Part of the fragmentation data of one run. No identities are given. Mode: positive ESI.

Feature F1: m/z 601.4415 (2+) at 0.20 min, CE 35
{"mz_values": [133.0861, 173.4542, 173.4636, 264.5441, 290.7028, 332.2701, 385.2588, 417.2604, 690.6486, 833.4802], "intensity_values": [66, 45, 100, 15, 15, 15, 15, 17, 18, 17]}

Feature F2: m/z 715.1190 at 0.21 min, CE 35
{"mz_values": [224.9166, 231.0792, 314.2557, 427.1513], "intensity_values": [70, 95, 72, 100]}

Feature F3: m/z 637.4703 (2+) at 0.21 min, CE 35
{"mz_values": [133.0863, 147.3353, 147.3448, 147.3542, 147.3638, 173.4597, 322.8912, 431.9283, 793.9197, 1117.8527], "intensity_values": [14, 15, 18, 43, 21, 100, 15, 16, 16, 15]}

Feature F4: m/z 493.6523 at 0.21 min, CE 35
{"mz_values": [133.0858, 161.9112, 233.2615, 254.8684, 281.0690, 313.6647, 351.3808, 385.4241, 395.7312, 430.0208], "intensity_values": [94, 73, 76, 76, 77, 78, 83, 100, 85, 87]}

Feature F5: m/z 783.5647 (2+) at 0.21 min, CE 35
{"mz_values": [133.0861, 173.4575, 190.4220, 220.5771, 272.1266, 302.1119, 622.5121, 1329.0330, 1424.4264, 1521.0699], "intensity_values": [9, 100, 9, 10, 10, 10, 9, 10, 9, 12]}

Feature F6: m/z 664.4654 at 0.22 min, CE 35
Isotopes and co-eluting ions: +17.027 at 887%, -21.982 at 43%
{"mz_values": [89.0599, 125.0259, 133.0861, 177.1127, 277.2175, 496.2693, 608.3937, 613.3826, 647.4367, 664.4679], "intensity_values": [30, 10, 14, 15, 17, 25, 20, 10, 28, 100]}

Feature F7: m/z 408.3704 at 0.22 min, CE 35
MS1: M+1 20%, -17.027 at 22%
{"mz_values": [89.0598, 195.1230, 242.2209, 341.6694, 347.6834], "intensity_values": [95, 100, 47, 51, 43]}

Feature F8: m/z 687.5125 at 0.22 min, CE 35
{"mz_values": [80.0823, 89.0598, 117.0913, 126.0094, 126.9709, 133.0860, 283.9825, 656.8820], "intensity_values": [33, 100, 29, 32, 31, 56, 32, 30]}

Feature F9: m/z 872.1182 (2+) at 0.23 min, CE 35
{"mz_values": [170.4611, 173.4540, 173.4631, 223.6818, 235.3893, 269.8081, 300.8565, 483.4260, 742.6793, 1685.8113], "intensity_values": [10, 24, 100, 9, 9, 9, 10, 11, 11, 12]}

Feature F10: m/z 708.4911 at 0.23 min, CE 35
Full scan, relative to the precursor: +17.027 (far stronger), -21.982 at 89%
{"mz_values": [89.0604, 133.0870, 277.2182, 383.1457, 439.2085, 495.2721, 551.3350, 607.3980, 663.4598, 708.5004], "intensity_values": [21, 23, 20, 31, 46, 73, 42, 44, 66, 100]}

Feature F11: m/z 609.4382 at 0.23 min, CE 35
{"mz_values": [95.7717, 118.2239, 130.8182, 133.0859, 138.6408, 160.5747, 173.4581, 414.5711, 499.5911], "intensity_values": [9, 9, 10, 10, 9, 10, 100, 10, 11]}

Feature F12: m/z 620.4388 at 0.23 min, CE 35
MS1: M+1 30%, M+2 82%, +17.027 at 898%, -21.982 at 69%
{"mz_values": [81.8678, 86.9132, 89.0598, 133.0863, 233.1909, 277.2170, 603.4120, 620.4437], "intensity_values": [12, 12, 47, 25, 25, 32, 34, 100]}

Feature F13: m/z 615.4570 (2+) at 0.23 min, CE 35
{"mz_values": [133.0861, 173.4550, 173.4647, 174.5374, 713.4923, 727.1407, 793.0129, 873.0417, 1073.4193, 1122.3225], "intensity_values": [36, 100, 99, 24, 33, 31, 29, 27, 25, 33]}

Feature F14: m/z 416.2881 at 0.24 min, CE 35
{"mz_values": [69.0831, 89.0599, 133.0862, 151.0107], "intensity_values": [38, 100, 92, 40]}

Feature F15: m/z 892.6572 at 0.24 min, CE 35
{"mz_values": [133.0861, 281.1721, 288.1668, 343.9409, 493.5298, 758.3157, 768.3948, 817.9374, 845.7264, 850.6575], "intensity_values": [89, 90, 79, 80, 85, 89, 100, 89, 89, 85]}

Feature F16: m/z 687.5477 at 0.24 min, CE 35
{"mz_values": [89.0598, 133.0860, 203.0721, 335.1033, 362.1120, 418.4357, 426.3426, 525.5455, 651.6528], "intensity_values": [91, 100, 31, 32, 32, 33, 34, 35, 33]}

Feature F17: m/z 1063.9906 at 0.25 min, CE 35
{"mz_values": [116.9704, 211.0425, 245.0498, 327.1209, 354.6662, 555.9594, 573.2802, 708.9428, 851.2578], "intensity_values": [48, 74, 85, 75, 89, 72, 100, 86, 74]}

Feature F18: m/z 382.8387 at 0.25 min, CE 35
{"mz_values": [115.0756, 164.9208, 266.2495, 284.8708, 291.2450, 321.1272, 324.3716], "intensity_values": [17, 100, 8, 15, 9, 9, 8]}

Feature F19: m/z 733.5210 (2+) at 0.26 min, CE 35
{"mz_values": [147.3357, 147.3458, 147.3552, 147.3651, 147.3748, 173.4577, 484.6833, 588.6562, 809.1459, 1060.2339], "intensity_values": [17, 23, 59, 29, 22, 100, 17, 18, 20, 19]}

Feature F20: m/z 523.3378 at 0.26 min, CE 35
{"mz_values": [85.9988, 89.0599, 133.0859, 155.1525, 208.9343, 272.1476, 310.2596], "intensity_values": [69, 93, 100, 90, 92, 77, 79]}

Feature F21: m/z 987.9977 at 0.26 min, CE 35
{"mz_values": [112.0124, 302.7707, 312.8282, 475.2668, 494.0144, 575.3103, 793.0613], "intensity_values": [60, 89, 81, 86, 90, 80, 100]}

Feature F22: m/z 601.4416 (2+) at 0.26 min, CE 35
{"mz_values": [133.0861, 173.4628, 177.1130, 209.3922, 221.1385, 416.2592, 417.2611, 470.6382, 582.2997, 1060.5614], "intensity_values": [78, 100, 24, 19, 23, 22, 29, 19, 20, 19]}

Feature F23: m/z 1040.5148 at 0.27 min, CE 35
{"mz_values": [103.9209, 149.9655, 175.0009, 224.9167, 352.0094, 438.9160, 627.6812, 755.1345, 1029.9276], "intensity_values": [47, 76, 70, 90, 91, 82, 86, 85, 100]}

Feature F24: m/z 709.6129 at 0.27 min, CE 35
{"mz_values": [89.0605, 113.8648, 133.0867, 303.0344, 439.2065, 489.7405, 559.8649, 608.4013, 643.6111, 664.4619], "intensity_values": [100, 34, 62, 38, 45, 39, 34, 59, 37, 74]}

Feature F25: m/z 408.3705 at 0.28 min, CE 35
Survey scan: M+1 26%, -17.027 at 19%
{"mz_values": [89.0599, 113.9511, 193.8078, 195.1238, 196.1268, 390.1573, 398.3818], "intensity_values": [79, 56, 54, 97, 100, 60, 65]}

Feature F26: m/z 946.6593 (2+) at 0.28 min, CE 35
{"mz_values": [173.4570, 173.4673, 188.3852, 198.0470, 292.8725, 429.2617, 503.3145, 1038.4905], "intensity_values": [100, 27, 7, 6, 8, 9, 9, 9]}

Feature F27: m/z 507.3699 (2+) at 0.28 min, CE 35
{"mz_values": [132.7696, 133.0865, 152.0697, 173.4601, 323.3883, 335.3247, 365.8767, 575.5496, 896.2050, 947.5367], "intensity_values": [8, 9, 9, 100, 11, 10, 10, 11, 10, 11]}

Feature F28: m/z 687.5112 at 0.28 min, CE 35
{"mz_values": [80.1127, 89.0599, 107.1450, 133.0862, 143.9078, 203.1005, 361.0264, 370.1937, 381.4312, 531.8124], "intensity_values": [53, 100, 49, 65, 50, 60, 46, 53, 52, 60]}

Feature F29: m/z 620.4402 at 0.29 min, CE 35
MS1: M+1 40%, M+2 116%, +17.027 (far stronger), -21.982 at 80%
{"mz_values": [77.9673, 89.0598, 133.0863, 233.1912, 277.2172, 412.2313, 413.0165, 603.4125, 620.4435], "intensity_values": [9, 35, 19, 14, 25, 12, 10, 32, 100]}

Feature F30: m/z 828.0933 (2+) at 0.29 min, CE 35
{"mz_values": [173.4565, 173.4659, 233.9486, 298.4950, 369.1663, 396.8516, 780.2377, 1185.0238, 1268.9910, 1431.0034], "intensity_values": [100, 34, 15, 16, 15, 16, 15, 17, 15, 15]}

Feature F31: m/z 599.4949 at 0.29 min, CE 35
{"mz_values": [89.0598, 133.0862, 271.1595, 290.9692, 310.9943, 347.7734, 402.2172, 599.4959], "intensity_values": [52, 67, 39, 45, 41, 37, 50, 100]}

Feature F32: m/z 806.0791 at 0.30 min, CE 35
{"mz_values": [89.0598, 133.0860, 167.9933, 193.9467, 209.8445, 245.1645, 256.9378, 309.1651, 339.1093, 615.1854], "intensity_values": [92, 100, 50, 46, 53, 57, 60, 54, 52, 71]}

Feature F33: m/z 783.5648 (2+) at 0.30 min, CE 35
{"mz_values": [147.3392, 147.3484, 147.3581, 147.3681, 173.4583, 200.7114, 742.8969, 822.8286, 1036.7506, 1522.0536], "intensity_values": [16, 16, 49, 25, 100, 16, 16, 16, 18, 31]}

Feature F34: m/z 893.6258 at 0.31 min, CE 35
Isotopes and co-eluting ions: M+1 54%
{"mz_values": [109.8495, 112.1034, 132.9665, 175.9505, 219.8441, 255.2924, 271.8246], "intensity_values": [66, 72, 66, 76, 98, 85, 100]}

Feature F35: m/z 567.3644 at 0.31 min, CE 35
{"mz_values": [76.0434, 89.0597, 133.0860, 149.9277, 164.9209, 203.8217, 452.7864, 480.5671], "intensity_values": [63, 97, 100, 69, 95, 59, 77, 67]}

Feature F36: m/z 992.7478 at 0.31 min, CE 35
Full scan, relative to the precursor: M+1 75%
{"mz_values": [98.8554, 168.1404, 227.8297, 282.8846, 306.7231, 328.4010, 497.3782, 563.3638, 596.7590, 605.9581], "intensity_values": [47, 72, 82, 87, 84, 87, 91, 100, 88, 88]}

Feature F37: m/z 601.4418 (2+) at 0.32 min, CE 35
{"mz_values": [133.0862, 173.4548, 173.4643, 177.1124, 221.1389, 221.6398, 281.5378, 336.9598, 417.2604, 954.2249], "intensity_values": [45, 73, 100, 23, 13, 14, 13, 13, 22, 13]}

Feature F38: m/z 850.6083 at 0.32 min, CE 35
{"mz_values": [118.1592, 133.0860, 134.1187, 161.0088, 220.9380, 408.9783, 578.7921], "intensity_values": [63, 70, 58, 71, 86, 83, 100]}

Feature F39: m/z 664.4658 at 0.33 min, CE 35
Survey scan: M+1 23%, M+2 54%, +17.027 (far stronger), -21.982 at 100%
{"mz_values": [89.0600, 133.0860, 233.1905, 277.2171, 440.2068, 495.2673, 496.2699, 552.3323, 647.4360, 664.4680], "intensity_values": [18, 25, 20, 20, 15, 11, 28, 21, 22, 100]}

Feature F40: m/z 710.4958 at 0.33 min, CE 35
{"mz_values": [89.0605, 108.9142, 133.0870, 312.7930, 507.2708, 526.0352, 535.6264, 626.0972], "intensity_values": [100, 31, 57, 37, 36, 44, 38, 34]}

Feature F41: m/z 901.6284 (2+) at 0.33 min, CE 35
{"mz_values": [173.4574, 173.4665, 376.5397, 498.2534, 530.2125, 563.2723, 599.5020, 603.5289, 621.2218, 967.2385], "intensity_values": [100, 17, 15, 15, 13, 14, 13, 14, 13, 13]}

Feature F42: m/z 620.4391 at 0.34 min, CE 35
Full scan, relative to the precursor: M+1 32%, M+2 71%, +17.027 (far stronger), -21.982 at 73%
{"mz_values": [87.0443, 89.0598, 133.0862, 177.1121, 233.1907, 277.2171, 485.4610, 603.4134, 620.4426], "intensity_values": [16, 35, 29, 14, 20, 24, 14, 19, 100]}

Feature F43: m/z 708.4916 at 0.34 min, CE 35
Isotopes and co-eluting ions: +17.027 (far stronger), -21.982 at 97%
{"mz_values": [89.0604, 133.0871, 277.2184, 327.0791, 439.2065, 495.2725, 551.3334, 607.3973, 663.4603, 708.5009], "intensity_values": [24, 34, 14, 18, 31, 54, 24, 33, 67, 100]}

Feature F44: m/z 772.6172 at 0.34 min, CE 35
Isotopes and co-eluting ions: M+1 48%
{"mz_values": [87.0440, 89.0598, 107.1022, 133.0860, 177.1122, 262.9639, 305.8097, 530.1141, 636.9547], "intensity_values": [37, 100, 42, 55, 83, 65, 66, 70, 80]}

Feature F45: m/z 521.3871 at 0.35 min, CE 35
{"mz_values": [72.0505, 89.0598, 101.8824, 133.0860, 297.8708, 303.7350, 324.8449, 364.3727, 383.9721, 479.3684], "intensity_values": [55, 89, 64, 100, 55, 55, 56, 56, 58, 59]}

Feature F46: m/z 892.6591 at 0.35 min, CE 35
{"mz_values": [94.1188, 96.9856, 97.8908, 98.8619, 103.0388, 154.8546, 223.1449, 247.9279, 447.7342, 892.6584], "intensity_values": [31, 29, 31, 30, 41, 52, 63, 61, 61, 100]}

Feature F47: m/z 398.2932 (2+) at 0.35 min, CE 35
{"mz_values": [104.7419, 121.0756, 127.1861, 142.7714, 143.4370, 173.4544, 173.4639, 227.1287, 318.8466, 659.0119], "intensity_values": [10, 10, 10, 11, 9, 57, 100, 15, 20, 14]}

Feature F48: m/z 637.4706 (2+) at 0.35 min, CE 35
{"mz_values": [147.3413, 147.3515, 147.3609, 147.3712, 147.3895, 173.4548, 173.4644, 318.9848, 435.0581, 813.0253], "intensity_values": [41, 55, 73, 38, 29, 72, 100, 32, 31, 29]}

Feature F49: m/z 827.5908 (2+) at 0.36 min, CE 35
{"mz_values": [173.4597, 250.0659, 315.5197, 330.4924, 342.9259, 347.8356, 387.8765, 531.9419, 961.4143, 1537.4581], "intensity_values": [100, 15, 16, 17, 14, 14, 16, 19, 20, 15]}

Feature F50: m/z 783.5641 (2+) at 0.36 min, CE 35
{"mz_values": [147.3367, 147.3463, 147.3557, 147.3653, 147.3744, 173.4572, 173.4663, 487.7380, 785.3440, 1383.2649], "intensity_values": [19, 18, 46, 29, 24, 100, 20, 18, 18, 21]}

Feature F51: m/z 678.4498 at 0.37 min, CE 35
{"mz_values": [88.0984, 151.1563, 175.0730, 332.9220, 429.9285], "intensity_values": [76, 100, 78, 92, 86]}

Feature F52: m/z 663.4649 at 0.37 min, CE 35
{"mz_values": [106.0157, 191.2246, 311.8590, 327.0786, 383.1425, 439.2041, 495.2679, 551.3300, 607.3943, 663.4659], "intensity_values": [5, 5, 5, 17, 21, 25, 41, 24, 25, 100]}

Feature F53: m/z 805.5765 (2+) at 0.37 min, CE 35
{"mz_values": [171.8692, 173.4542, 173.4639, 203.8748, 246.9390, 297.8538, 326.9832, 341.8004, 1344.4384, 1531.4174], "intensity_values": [8, 44, 100, 11, 9, 10, 9, 10, 10, 12]}

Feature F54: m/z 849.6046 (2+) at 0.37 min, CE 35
{"mz_values": [139.7848, 173.4615, 197.5883, 200.5983, 200.6258, 226.2551, 260.1050, 813.9049, 968.9706, 1042.0825], "intensity_values": [9, 100, 8, 9, 8, 8, 9, 12, 12, 11]}

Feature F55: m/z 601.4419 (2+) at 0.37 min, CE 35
{"mz_values": [133.0860, 147.3492, 147.3587, 147.3696, 147.3779, 173.4596, 177.1127, 178.1156, 416.2579, 1022.9786], "intensity_values": [48, 26, 48, 16, 27, 100, 23, 16, 18, 16]}

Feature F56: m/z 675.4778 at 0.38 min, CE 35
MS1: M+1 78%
{"mz_values": [103.0517, 132.1382, 133.0863, 242.9644, 258.2749, 353.7144, 406.2602, 415.6796, 440.3149], "intensity_values": [47, 45, 100, 48, 43, 47, 44, 45, 48]}

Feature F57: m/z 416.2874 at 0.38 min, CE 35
{"mz_values": [89.0599, 121.0683, 227.2728, 307.9369, 322.8519, 363.4056, 399.3855], "intensity_values": [100, 45, 54, 51, 53, 47, 51]}

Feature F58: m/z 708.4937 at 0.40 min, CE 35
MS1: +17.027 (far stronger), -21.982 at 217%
{"mz_values": [89.0602, 133.0872, 277.2183, 383.1447, 439.2080, 495.2719, 551.3345, 607.3985, 663.4611, 708.5005], "intensity_values": [27, 22, 23, 21, 30, 68, 34, 42, 56, 100]}

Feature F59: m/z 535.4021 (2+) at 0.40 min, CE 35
{"mz_values": [133.0860, 147.3448, 147.3545, 147.3643, 147.3751, 147.3843, 173.4589, 177.1122, 221.1386, 605.5299], "intensity_values": [68, 19, 44, 28, 19, 18, 100, 26, 35, 19]}

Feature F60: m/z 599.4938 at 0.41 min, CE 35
{"mz_values": [89.0598, 133.0863, 154.0484, 242.9217, 261.9727, 346.9749, 453.9475, 599.4953], "intensity_values": [88, 100, 43, 47, 40, 43, 45, 79]}

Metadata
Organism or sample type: Homo sapiens
Instrument: Obitrap ID-X Tribrid
Method: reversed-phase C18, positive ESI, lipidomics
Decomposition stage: Fresh
Material: tibial bone
Clinical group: deceased body donor
Time: 2-10 days (fresh, pre-placement)
Title: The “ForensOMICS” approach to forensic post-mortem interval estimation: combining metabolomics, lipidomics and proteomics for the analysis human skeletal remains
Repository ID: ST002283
